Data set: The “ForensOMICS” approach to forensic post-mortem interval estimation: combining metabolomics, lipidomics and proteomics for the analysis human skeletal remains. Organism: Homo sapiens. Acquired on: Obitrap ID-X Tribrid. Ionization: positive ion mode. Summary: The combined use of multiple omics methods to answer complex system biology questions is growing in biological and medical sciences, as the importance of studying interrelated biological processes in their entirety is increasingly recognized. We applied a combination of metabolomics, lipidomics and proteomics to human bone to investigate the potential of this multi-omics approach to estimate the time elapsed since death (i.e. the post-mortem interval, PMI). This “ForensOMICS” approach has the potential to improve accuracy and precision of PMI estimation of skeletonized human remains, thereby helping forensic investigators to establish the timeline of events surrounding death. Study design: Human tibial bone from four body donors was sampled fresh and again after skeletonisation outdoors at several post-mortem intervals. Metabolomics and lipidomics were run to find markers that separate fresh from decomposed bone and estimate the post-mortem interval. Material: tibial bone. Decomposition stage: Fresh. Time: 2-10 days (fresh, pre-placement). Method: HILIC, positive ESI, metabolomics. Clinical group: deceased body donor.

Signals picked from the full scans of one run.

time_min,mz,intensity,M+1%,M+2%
1.62,709.3775,1.6e5,-,-
1.62,607.3896,1.6e5,-,-
1.62,707.4924,1.5e5,-,-
1.62,869.1445,1.5e5,-,-
1.62,621.7687,1.5e5,-,-
1.62,570.4554,1.4e5,-,-
1.62,751.5208,1.4e5,-,-
1.62,469.3593,1.3e5,-,-
1.62,611.0511,1.3e5,-,-
1.62,879.6092,1.3e5,85,-
1.62,764.5696,1.2e5,-,-
1.62,702.2117,1.2e5,-,-
1.62,682.9970,1.2e5,-,-
1.62,993.7441,1.1e5,-,-
1.62,553.7230,1.1e5,-,-
1.62,672.4997,1.1e5,-,-
1.62,149.3244,1.1e5,-,-
1.62,932.6213,1.1e5,-,-
1.62,170.1222,9.6e4,-,-
1.62,648.4290,9.5e4,-,-
1.62,165.8655,9.1e4,-,-
1.62,636.7775,9.1e4,-,-
1.62,152.3275,9.0e4,-,-
1.62,555.8541,8.5e4,-,-
1.62,180.3791,8.3e4,-,-
1.62,165.8617,8.2e4,-,-
1.62,149.3282,8.0e4,-,-
1.62,437.2346,7.6e4,-,-
1.62,149.2129,7.0e4,-,-
1.62,624.4151,6.5e4,-,-
1.62,149.2167,6.2e4,-,-
1.62,638.8102,6.0e4,-,-
1.63,631.4939,1.7e5,-,-
1.63,701.4071,1.4e5,-,-
1.63,491.8746,1.3e5,-,-
1.63,628.1927,1.0e5,-,-
1.63,897.6667,9.6e4,-,-
1.63,624.5030,9.5e4,-,-
1.63,840.1241,9.2e4,-,-
1.63,577.4450,9.0e4,-,-
1.63,658.1581,8.0e4,-,-
1.63,623.8002,7.9e4,167,-
1.63,170.1181,7.6e4,-,-
1.63,926.6844,7.3e4,-,-
1.63,597.7495,6.3e4,-,-
1.63,604.7885,6.0e4,-,-
1.64,478.4097,9.9e4,-,-
1.65,610.4872,1.3e5,-,-
1.65,508.4198,7.1e4,-,-
1.66,770.5961,4.0e5,-,-
1.66,655.5533,4.0e5,-,-
1.66,726.5701,3.1e5,40,-
1.66,844.6692,3.1e5,42,-
1.66,587.4417,3.1e5,-,-
1.66,682.5436,2.5e5,51,-
1.66,726.6073,2.3e5,-,-
1.66,801.6467,2.1e5,-,-
1.66,770.6331,2.0e5,50,-
1.66,429.3718,2.0e5,-,-
1.66,638.5182,2.0e5,35,-
1.66,814.6595,2.0e5,53,-
1.66,625.5420,1.5e5,-,-
1.66,371.3147,1.4e5,-,-
1.66,518.3684,1.4e5,-,-
1.66,682.5795,1.3e5,-,-
1.66,550.4656,1.3e5,-,-
1.66,580.4760,1.2e5,-,-
1.66,828.6740,1.1e5,-,-
1.66,902.7137,1.0e5,-,-
1.66,916.7265,8.7e4,-,-
1.66,391.2840,8.0e4,-,-
1.66,371.1004,6.6e4,-,-
1.66,784.6532,6.5e4,-,-
1.67,473.3167,1.9e5,-,-
1.67,477.4130,1.4e5,-,-
1.67,519.4037,1.1e5,-,-
1.67,540.4250,9.1e4,-,-
1.67,775.4824,7.6e4,-,-
1.67,696.4708,6.1e4,-,-
1.68,329.1583,2.0e5,-,-
1.68,858.6853,1.2e5,58,-
1.68,716.5282,1.1e5,-,-
1.68,362.2246,1.0e5,-,-
1.68,581.5159,7.0e4,-,-
1.69,800.6430,4.0e5,-,-
1.69,814.6217,3.5e5,-,-
1.69,611.5268,3.3e5,-,-
1.69,902.6734,3.1e5,-,-
1.69,522.4711,2.8e5,42,-
1.69,567.5006,2.4e5,-,-
1.69,654.5149,2.4e5,-,-
1.69,888.6955,1.9e5,47,-
1.69,771.5996,1.8e5,-,-
1.69,874.6807,1.6e5,-,-
1.69,526.8948,1.4e5,-,-
1.69,588.4453,1.2e5,-,-
1.69,743.5694,1.1e5,-,-
1.69,474.3129,9.1e4,-,-
1.69,393.2091,8.3e4,-,-
1.69,312.3250,7.9e4,-,-
